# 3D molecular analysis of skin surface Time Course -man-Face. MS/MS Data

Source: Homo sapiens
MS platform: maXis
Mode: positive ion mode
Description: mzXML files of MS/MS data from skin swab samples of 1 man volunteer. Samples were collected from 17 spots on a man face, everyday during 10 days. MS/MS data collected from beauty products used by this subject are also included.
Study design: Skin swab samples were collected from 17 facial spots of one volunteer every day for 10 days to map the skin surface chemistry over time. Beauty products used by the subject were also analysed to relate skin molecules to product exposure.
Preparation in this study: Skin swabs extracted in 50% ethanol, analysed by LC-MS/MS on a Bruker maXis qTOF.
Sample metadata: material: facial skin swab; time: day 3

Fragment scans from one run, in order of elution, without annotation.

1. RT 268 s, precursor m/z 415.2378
dominant [60-100%] at m/z 118.886 / 125.096 / 146.908 / 153.129 / 176.045 / 187.117 / 195.118 / 211.128 / 220.064 / 227.132 / 228.096 / 249.148 / 294.880 / 338.153 / 372.252 / 398.222 / 399.216.
major [25-60%] at m/z 137.065 / 358.145 / 397.226 / 412.228 / 413.252.

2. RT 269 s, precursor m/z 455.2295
dominant [60-100%] at m/z 455.223.
minor [5-25%] at m/z 123.083 / 155.051 / 318.131 / 452.264.
trace [0-5%] at m/z 97.099 / 123.039 / 138.092 / 209.050 / 222.180 / 228.117 / 231.051 / 235.251 / 239.131 / 251.156 / 327.845 / 339.134 / 382.197 / 426.221 / 436.281 / 443.277 / 452.296.

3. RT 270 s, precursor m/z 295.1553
dominant [60-100%] at m/z 255.064 / 257.240.
major [25-60%] at m/z 96.078 / 107.046 / 135.001 / 156.096 / 209.050 / 239.122 / 244.891 / 256.123 / 267.090 / 278.091 / 279.188 / 293.142 / 293.182 / 293.196.
minor [5-25%] at m/z 258.806 / 273.112.

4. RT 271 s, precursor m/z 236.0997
dominant [60-100%] at m/z 121.103 / 157.018 / 171.034 / 193.000 / 219.141 / 227.054.
major [25-60%] at m/z 191.182.
minor [5-25%] at m/z 227.165.

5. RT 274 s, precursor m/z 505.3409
dominant [60-100%] at m/z 140.113 / 165.166 / 201.085 / 223.954 / 243.131 / 294.206 / 326.276 / 343.126 / 351.184 / 388.166 / 421.264 / 503.265 / 503.669.
major [25-60%] at m/z 109.909 / 329.176 / 330.109 / 389.245 / 435.288 / 437.192 / 485.285 / 488.279 / 502.285.

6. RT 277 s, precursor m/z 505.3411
dominant [60-100%] at m/z 505.334.
minor [5-25%] at m/z 106.045 / 243.072 / 251.121 / 256.814 / 287.327 / 288.908 / 324.911 / 338.907 / 344.022 / 373.223 / 375.187 / 394.785 / 399.187 / 413.463 / 423.251 / 433.301 / 469.232 / 469.292 / 491.248 / 503.222 / 503.767.

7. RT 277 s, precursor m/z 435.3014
dominant [60-100%] at m/z 255.229.
major [25-60%] at m/z 89.944 / 175.037 / 197.150 / 204.147 / 219.223 / 227.066 / 233.106 / 234.836 / 237.181 / 296.182 / 299.198 / 309.097 / 353.238 / 360.075 / 383.275 / 395.121 / 416.247 / 417.294 / 429.230 / 433.210 / 433.251.

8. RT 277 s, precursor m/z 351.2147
dominant [60-100%] at m/z 351.215.
major [25-60%] at m/z 107.073 / 163.113 / 205.155 / 218.766 / 222.206 / 247.219 / 290.131 / 306.848 / 317.134 / 317.208 / 325.765 / 334.135 / 349.173 / 349.181 / 349.281.
minor [5-25%] at m/z 190.876 / 240.858 / 307.214 / 315.194 / 341.083 / 345.112.

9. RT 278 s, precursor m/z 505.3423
dominant [60-100%] at m/z 128.051 / 147.120 / 149.092 / 202.085 / 223.106 / 227.126 / 239.153 / 251.162 / 267.116 / 283.145 / 295.218 / 339.233 / 371.226 / 373.199 / 383.057 / 412.134 / 429.193 / 435.151 / 438.237 / 441.259 / 449.229 / 483.138.

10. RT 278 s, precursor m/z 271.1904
dominant [60-100%] at m/z 271.187.
major [25-60%] at m/z 229.220.
minor [5-25%] at m/z 91.052 / 131.083 / 172.142 / 185.078 / 191.107 / 211.206 / 212.199 / 213.209 / 218.122 / 229.951 / 230.219 / 239.064 / 241.012 / 251.200 / 254.025 / 255.162 / 260.152.
trace [0-5%] at m/z 192.824 / 208.093.

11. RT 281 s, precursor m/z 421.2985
dominant [60-100%] at m/z 110.005 / 196.101 / 216.916 / 245.124 / 275.195 / 291.278 / 305.163 / 370.230 / 373.154 / 403.242 / 405.187 / 405.267 / 407.240 / 413.652 / 419.172 / 419.239 / 419.283.
major [25-60%] at m/z 248.203 / 277.223 / 342.194 / 352.932 / 389.163.

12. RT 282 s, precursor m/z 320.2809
dominant [60-100%] at m/z 302.278.
major [25-60%] at m/z 149.075 / 195.107 / 196.092 / 197.139 / 205.110 / 218.946 / 238.848 / 255.238 / 257.083 / 282.173 / 292.165 / 293.173 / 315.965.
minor [5-25%] at m/z 249.990 / 284.252 / 287.908 / 297.328 / 302.249.

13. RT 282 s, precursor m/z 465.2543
dominant [60-100%] at m/z 97.101 / 142.076 / 251.163 / 323.399 / 365.155 / 399.199 / 406.181 / 463.236.
major [25-60%] at m/z 119.068 / 179.071 / 311.200 / 355.157 / 397.122 / 407.272 / 425.076 / 425.199 / 441.945 / 445.261 / 448.227 / 449.264 / 463.270 / 463.315.

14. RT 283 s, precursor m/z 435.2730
dominant [60-100%] at m/z 243.171 / 249.126 / 293.217 / 324.252 / 376.155 / 425.146 / 433.257.
major [25-60%] at m/z 175.111 / 199.952 / 213.096 / 251.971 / 301.198 / 318.909 / 346.201 / 352.218 / 354.212 / 366.194 / 368.276 / 393.209 / 415.232 / 417.242 / 433.169.

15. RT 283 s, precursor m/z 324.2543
dominant [60-100%] at m/z 324.251.
minor [5-25%] at m/z 95.082 / 105.949 / 112.018 / 130.046 / 191.069 / 193.088 / 238.111 / 238.172 / 240.818 / 248.238 / 265.136 / 265.246 / 267.162 / 267.276 / 283.099 / 289.139 / 289.173 / 289.213 / 293.170 / 294.217 / 303.937.

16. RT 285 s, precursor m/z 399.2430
dominant [60-100%] at m/z 399.238.
major [25-60%] at m/z 113.131 / 119.086 / 179.073 / 183.142 / 211.136 / 229.173 / 246.141 / 249.145 / 276.163 / 299.209 / 306.252 / 338.926 / 351.080 / 360.711 / 380.243 / 382.209 / 396.211 / 396.246 / 397.166 / 397.215 / 397.233.

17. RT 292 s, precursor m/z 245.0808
dominant [60-100%] at m/z 245.081.
major [25-60%] at m/z 107.970 / 188.984 / 204.967.
minor [5-25%] at m/z 100.075 / 143.105 / 155.108 / 156.827 / 157.902 / 205.050 / 213.148 / 213.904 / 240.232.

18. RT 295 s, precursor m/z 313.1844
dominant [60-100%] at m/z 313.180.
minor [5-25%] at m/z 121.102 / 134.999 / 151.817 / 165.162 / 199.134 / 211.015 / 231.034 / 257.109 / 268.266 / 270.121 / 271.225 / 272.130 / 278.245 / 282.146 / 285.129 / 293.208 / 295.185 / 295.219 / 302.305 / 310.275 / 311.216.

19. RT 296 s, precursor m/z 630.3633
dominant [60-100%] at m/z 630.356.
major [25-60%] at m/z 133.096 / 171.097 / 174.099 / 175.030 / 205.096 / 239.166 / 265.143 / 278.198 / 283.183 / 291.146 / 317.156 / 323.271 / 449.252 / 477.291 / 507.178 / 549.305 / 582.145 / 595.310 / 619.352 / 627.113 / 627.320.

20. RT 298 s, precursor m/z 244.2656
dominant [60-100%] at m/z 244.263.
minor [5-25%] at m/z 103.076 / 119.019 / 125.058 / 127.071 / 137.093 / 183.077 / 186.225 / 196.999 / 205.018 / 206.074 / 207.207 / 208.180 / 209.154 / 224.214 / 225.862 / 242.210.

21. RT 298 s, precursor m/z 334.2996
dominant [60-100%] at m/z 316.286.
major [25-60%] at m/z 90.860 / 121.066 / 181.154 / 221.229 / 233.061 / 274.885 / 276.951 / 280.220 / 280.271 / 298.268 / 314.665 / 317.286.
minor [5-25%] at m/z 120.063 / 206.066 / 243.150 / 268.259 / 299.277 / 301.012 / 332.119 / 332.144 / 332.199.

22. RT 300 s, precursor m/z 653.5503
dominant [60-100%] at m/z 338.265.
minor [5-25%] at m/z 126.100 / 171.133 / 195.101 / 218.143 / 294.108 / 310.253 / 316.285 / 318.955 / 336.081 / 338.335 / 342.224 / 359.189 / 366.205 / 449.264 / 507.280 / 516.335 / 633.332 / 637.079 / 641.392 / 650.132 / 651.355.

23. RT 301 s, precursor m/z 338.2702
dominant [60-100%] at m/z 338.265.
minor [5-25%] at m/z 104.073 / 113.069 / 119.066 / 165.909 / 171.006 / 185.954 / 221.116 / 271.267 / 278.248 / 292.199 / 296.862 / 300.229 / 303.236 / 316.203 / 316.666 / 336.176 / 336.223 / 336.285.
trace [0-5%] at m/z 197.047 / 223.178 / 228.216.

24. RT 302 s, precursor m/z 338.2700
dominant [60-100%] at m/z 338.267.
minor [5-25%] at m/z 100.046 / 105.070 / 121.062 / 149.133 / 177.165 / 212.228 / 225.817 / 231.127 / 262.095 / 273.162 / 285.172 / 299.143 / 300.160 / 300.204 / 315.121 / 319.883 / 320.222 / 334.881 / 336.161 / 336.208 / 336.252.

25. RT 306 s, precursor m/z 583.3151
dominant [60-100%] at m/z 583.310.
major [25-60%] at m/z 285.159 / 289.097 / 306.145 / 328.005 / 331.703 / 361.222 / 367.067 / 414.896 / 437.222 / 456.244 / 459.882 / 473.226 / 507.936 / 517.309 / 536.215 / 550.821 / 563.317 / 566.406 / 577.305 / 580.334 / 581.330.

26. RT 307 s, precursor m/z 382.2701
dominant [60-100%] at m/z 131.078 / 135.004 / 161.087 / 213.044 / 233.104 / 265.169 / 269.990 / 275.212 / 288.923 / 290.138 / 303.206 / 329.199 / 331.253 / 334.179 / 335.326 / 337.173 / 342.151 / 365.243 / 380.212.
major [25-60%] at m/z 235.175 / 291.194 / 347.269.

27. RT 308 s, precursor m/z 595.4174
dominant [60-100%] at m/z 310.271.
minor [5-25%] at m/z 108.087 / 109.059 / 151.072 / 169.096 / 177.055 / 209.077 / 226.976 / 244.832 / 255.105 / 269.173 / 307.093 / 307.152 / 308.128 / 309.196 / 311.265 / 330.207 / 375.230 / 439.230 / 463.191 / 526.799 / 557.273.

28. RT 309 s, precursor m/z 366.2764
dominant [60-100%] at m/z 366.272.
major [25-60%] at m/z 110.070 / 348.248.
minor [5-25%] at m/z 134.978 / 138.064 / 143.081 / 154.952 / 156.075 / 190.097 / 193.080 / 208.122 / 228.225 / 252.271 / 260.965 / 264.139 / 268.155 / 281.818 / 285.122 / 308.129 / 346.994 / 348.280 / 349.267.

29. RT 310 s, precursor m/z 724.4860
dominant [60-100%] at m/z 437.193.
major [25-60%] at m/z 438.197.
minor [5-25%] at m/z 126.059 / 173.105 / 181.157 / 243.150 / 324.238 / 341.176 / 368.961 / 379.231 / 389.183 / 412.216 / 437.409 / 438.155 / 439.222 / 567.344 / 575.503 / 665.482 / 677.266 / 680.066 / 704.404 / 721.345.

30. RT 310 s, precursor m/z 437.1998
dominant [60-100%] at m/z 184.094 / 207.156 / 215.114 / 250.173 / 327.280 / 337.209 / 384.965 / 396.354 / 399.236 / 419.240 / 435.200 / 435.275 / 435.319.
major [25-60%] at m/z 220.170 / 241.848 / 250.999 / 307.225 / 326.277 / 363.214 / 392.803 / 401.709 / 434.251.

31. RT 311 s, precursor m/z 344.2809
dominant [60-100%] at m/z 344.280.
minor [5-25%] at m/z 105.035 / 116.069 / 132.999 / 196.251 / 233.070 / 240.229 / 244.240 / 250.176 / 277.269 / 285.203 / 286.175 / 299.191 / 305.132 / 309.059 / 325.256 / 341.286 / 342.277.
trace [0-5%] at m/z 122.860 / 164.982 / 285.684 / 319.140.

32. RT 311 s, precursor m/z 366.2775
dominant [60-100%] at m/z 110.069 / 123.045 / 132.988 / 188.109 / 195.021 / 228.117 / 307.804 / 317.138 / 348.236 / 348.256.
major [25-60%] at m/z 156.071 / 182.122 / 231.224 / 241.013 / 244.137 / 254.273 / 300.197 / 312.082 / 317.201 / 321.277 / 323.220 / 325.098.

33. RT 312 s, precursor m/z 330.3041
dominant [60-100%] at m/z 294.277.
major [25-60%] at m/z 262.247 / 277.250 / 295.279 / 312.285 / 313.284.
minor [5-25%] at m/z 95.086 / 134.094 / 139.996 / 147.101 / 177.164 / 193.196 / 210.830 / 264.266 / 265.273 / 274.252 / 283.163 / 292.952 / 311.225 / 312.318 / 314.274 / 328.224.

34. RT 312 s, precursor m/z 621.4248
dominant [60-100%] at m/z 110.971 / 149.058 / 215.094 / 216.916 / 227.030 / 286.967 / 293.184 / 337.118 / 338.307 / 367.227 / 389.254 / 426.884 / 472.516 / 541.176 / 563.345 / 612.333 / 613.363 / 619.280 / 619.322 / 619.361 / 619.395.
major [25-60%] at m/z 463.251.

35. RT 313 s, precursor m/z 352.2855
dominant [60-100%] at m/z 239.164.
major [25-60%] at m/z 227.096.
minor [5-25%] at m/z 152.065 / 178.978 / 207.176 / 230.930 / 231.139 / 235.093 / 244.141 / 245.131 / 261.796 / 269.079 / 275.982 / 277.233 / 285.163 / 305.003 / 350.168 / 350.220.

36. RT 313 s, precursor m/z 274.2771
dominant [60-100%] at m/z 274.273.
major [25-60%] at m/z 256.262.
minor [5-25%] at m/z 127.894 / 128.025 / 163.816 / 178.815 / 197.827 / 204.099 / 215.103 / 219.834 / 226.245 / 231.003 / 238.256 / 239.111 / 239.234 / 240.244 / 245.150 / 251.741 / 257.262 / 258.909 / 264.835 / 272.291.

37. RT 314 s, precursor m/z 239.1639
dominant [60-100%] at m/z 119.084 / 143.107 / 178.129 / 200.225 / 205.190 / 223.175 / 237.104 / 237.145.
major [25-60%] at m/z 181.900 / 198.794 / 217.034 / 223.208 / 237.222.

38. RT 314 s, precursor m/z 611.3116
dominant [60-100%] at m/z 111.072 / 158.075 / 203.100 / 211.114 / 336.925 / 337.188 / 353.270 / 360.258 / 365.102 / 371.255 / 420.865 / 467.080 / 478.997 / 484.208 / 486.343 / 532.351 / 544.014 / 573.128 / 580.259 / 608.333 / 609.308.
major [25-60%] at m/z 329.166.

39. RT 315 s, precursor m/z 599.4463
dominant [60-100%] at m/z 117.091 / 175.128 / 291.221 / 361.252 / 413.209 / 583.305 / 597.363.
major [25-60%] at m/z 233.178 / 279.155 / 303.122 / 325.181 / 331.155 / 349.259 / 365.212 / 397.229 / 475.236 / 501.287 / 535.146 / 581.295 / 582.269 / 595.370 / 596.337.

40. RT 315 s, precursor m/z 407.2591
dominant [60-100%] at m/z 105.074 / 123.043 / 179.951 / 256.066 / 267.188 / 271.129 / 297.106 / 299.140 / 326.075 / 345.043 / 363.890 / 373.197 / 389.261 / 391.278 / 405.175 / 405.230.
major [25-60%] at m/z 205.124 / 238.926 / 270.969 / 313.145 / 317.195 / 338.259.

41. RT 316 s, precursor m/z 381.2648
dominant [60-100%] at m/z 381.262.
minor [5-25%] at m/z 119.086 / 133.100 / 145.873 / 147.041 / 158.089 / 169.992 / 171.099 / 212.147 / 257.750 / 264.925 / 297.108 / 297.143 / 307.144 / 311.193 / 323.367 / 335.147 / 338.193 / 349.043 / 356.178 / 376.850 / 379.196.

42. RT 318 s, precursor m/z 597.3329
dominant [60-100%] at m/z 114.886 / 233.174 / 255.992 / 329.191 / 346.767 / 356.876 / 529.460 / 594.837 / 595.348.
major [25-60%] at m/z 93.072 / 125.094 / 185.097 / 227.127 / 263.098 / 277.136 / 285.872 / 291.210 / 313.208 / 407.312 / 413.208 / 486.882 / 547.313.

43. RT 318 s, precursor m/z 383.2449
dominant [60-100%] at m/z 381.259.
major [25-60%] at m/z 75.879 / 126.077 / 151.072 / 180.988 / 211.133 / 211.782 / 217.150 / 217.194 / 238.922 / 245.124 / 261.107 / 269.784 / 287.928 / 295.197 / 303.149 / 309.174 / 331.213 / 358.235 / 365.288 / 379.719 / 381.196.

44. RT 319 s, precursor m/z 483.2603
dominant [60-100%] at m/z 483.254.
minor [5-25%] at m/z 139.109 / 153.886 / 191.107 / 197.058 / 207.064 / 217.045 / 227.123 / 252.122 / 253.144 / 288.925 / 294.210 / 343.144 / 367.211 / 375.237 / 379.218 / 413.271 / 462.359 / 465.566 / 467.251 / 473.367 / 481.312.

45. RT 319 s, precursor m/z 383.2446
dominant [60-100%] at m/z 383.242.
major [25-60%] at m/z 228.093 / 324.968 / 381.253.
minor [5-25%] at m/z 95.051 / 132.126 / 136.088 / 142.962 / 233.821 / 271.158 / 283.169 / 288.168 / 293.183 / 302.921 / 325.202 / 340.223 / 354.137 / 366.246 / 368.299 / 379.273 / 380.297 / 381.000.

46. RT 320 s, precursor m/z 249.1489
dominant [60-100%] at m/z 79.055 / 121.064 / 165.092 / 190.159 / 195.148 / 203.167 / 207.135 / 210.157 / 221.104 / 227.165 / 232.172 / 244.277.

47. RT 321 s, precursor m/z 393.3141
dominant [60-100%] at m/z 393.308.
minor [5-25%] at m/z 123.043 / 126.053 / 171.099 / 197.139 / 201.955 / 207.170 / 260.104 / 290.247 / 335.302 / 336.318 / 374.220 / 391.204.
trace [0-5%] at m/z 91.052 / 110.074 / 262.246 / 268.261 / 277.037 / 285.169 / 291.257 / 329.014 / 391.178.

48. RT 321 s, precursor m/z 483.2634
dominant [60-100%] at m/z 483.261.
major [25-60%] at m/z 125.060 / 217.045 / 221.193 / 241.108 / 309.209 / 329.259 / 369.132 / 379.048 / 385.207 / 386.110 / 395.315 / 402.882 / 415.154 / 429.692 / 441.246 / 459.151 / 469.280 / 480.378 / 481.168 / 481.266 / 481.517.

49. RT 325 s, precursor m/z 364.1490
dominant [60-100%] at m/z 136.922 / 154.937 / 323.120 / 359.150.
major [25-60%] at m/z 119.088 / 155.083 / 193.911 / 198.912 / 253.138 / 304.246 / 305.117 / 321.148 / 324.130 / 325.141 / 326.222 / 341.124 / 342.121 / 343.123 / 343.152 / 349.118 / 361.218 / 362.206.

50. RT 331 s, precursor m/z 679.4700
dominant [60-100%] at m/z 320.200 / 325.112 / 339.791 / 350.983 / 393.340 / 447.300 / 630.351 / 677.382.
major [25-60%] at m/z 199.173 / 255.744 / 272.110 / 289.162 / 335.216 / 369.396 / 409.291 / 437.196 / 441.184 / 488.583 / 597.249 / 598.225 / 614.299 / 658.389.

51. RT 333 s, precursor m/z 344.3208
dominant [60-100%] at m/z 308.292.
major [25-60%] at m/z 309.299 / 326.307.
minor [5-25%] at m/z 110.088 / 117.068 / 129.980 / 133.064 / 159.112 / 207.207 / 217.042 / 225.220 / 271.283 / 271.972 / 299.167 / 306.273 / 310.299 / 319.175 / 325.191 / 325.227 / 328.902 / 341.133 / 342.299.

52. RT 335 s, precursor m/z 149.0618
dominant [60-100%] at m/z 149.060.
minor [5-25%] at m/z 95.873 / 105.031 / 105.951 / 115.996 / 121.090 / 130.007 / 131.993 / 146.978.

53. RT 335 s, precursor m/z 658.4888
dominant [60-100%] at m/z 311.122 / 337.105 / 619.228.
major [25-60%] at m/z 118.089 / 125.098 / 136.923 / 178.993 / 232.123 / 325.108 / 340.139 / 341.116 / 345.149 / 409.210 / 411.210 / 495.279 / 518.684 / 527.264 / 542.272 / 573.336 / 622.345 / 639.316 / 658.480.

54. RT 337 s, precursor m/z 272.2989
dominant [60-100%] at m/z 270.312.
major [25-60%] at m/z 97.099 / 115.859 / 121.097 / 135.117 / 145.059 / 160.053 / 223.110 / 227.102 / 227.813 / 229.218 / 237.102 / 254.203 / 255.232 / 270.288.
minor [5-25%] at m/z 95.080 / 100.070 / 104.899 / 138.104 / 246.919.

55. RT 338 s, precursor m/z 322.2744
dominant [60-100%] at m/z 117.053 / 207.044 / 256.809 / 263.166 / 287.200 / 287.234 / 298.707 / 305.125 / 307.239 / 320.229.

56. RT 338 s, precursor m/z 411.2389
dominant [60-100%] at m/z 411.237.
minor [5-25%] at m/z 181.876 / 267.110 / 273.264 / 285.230 / 289.160 / 296.215 / 301.327 / 311.089 / 343.129 / 344.120 / 348.093 / 367.178 / 371.270 / 373.094 / 386.154 / 388.167 / 389.203 / 408.922 / 409.185 / 409.224 / 409.260.

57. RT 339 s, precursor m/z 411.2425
dominant [60-100%] at m/z 409.218 / 409.249.
major [25-60%] at m/z 109.103 / 110.005 / 135.078 / 201.975 / 211.104 / 225.064 / 279.168 / 279.234 / 295.129 / 299.174 / 335.132 / 337.117 / 343.121 / 348.166 / 366.182 / 369.189 / 370.161 / 376.329 / 377.283 / 389.198.

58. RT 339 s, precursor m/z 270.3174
dominant [60-100%] at m/z 251.212 / 270.314.
major [25-60%] at m/z 123.118 / 132.071 / 158.189 / 158.961 / 193.199 / 210.194 / 211.761 / 215.181 / 229.233 / 238.765 / 249.883 / 251.178 / 251.248 / 255.248 / 265.217 / 268.161 / 268.194.

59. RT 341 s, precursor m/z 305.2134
dominant [60-100%] at m/z 89.907 / 221.220 / 223.133 / 285.297 / 289.142 / 303.202.
major [25-60%] at m/z 94.962 / 265.165 / 303.142.
minor [5-25%] at m/z 162.880.

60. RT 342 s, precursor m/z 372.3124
dominant [60-100%] at m/z 372.311.
minor [5-25%] at m/z 97.101 / 129.079 / 130.080 / 149.134 / 182.897 / 183.964 / 192.108 / 220.002 / 224.763 / 227.123 / 232.791 / 255.226 / 258.192 / 262.914 / 268.260 / 303.182 / 310.173 / 311.127 / 330.221 / 343.938 / 352.028.

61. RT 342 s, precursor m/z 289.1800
dominant [60-100%] at m/z 121.101 / 155.046 / 251.178 / 273.181 / 281.164.

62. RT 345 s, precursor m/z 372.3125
dominant [60-100%] at m/z 372.308.
minor [5-25%] at m/z 87.085 / 146.024 / 183.975 / 268.259 / 271.119 / 301.703 / 303.153 / 306.221 / 310.786 / 312.673 / 327.219 / 337.271 / 354.253 / 370.353.

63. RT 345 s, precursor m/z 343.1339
dominant [60-100%] at m/z 341.226 / 343.136.
major [25-60%] at m/z 119.082 / 271.162 / 287.196 / 312.149 / 319.181 / 341.268.
minor [5-25%] at m/z 92.059 / 207.210 / 261.081 / 277.176 / 317.208 / 321.059 / 324.266 / 327.121 / 341.258 / 341.296.
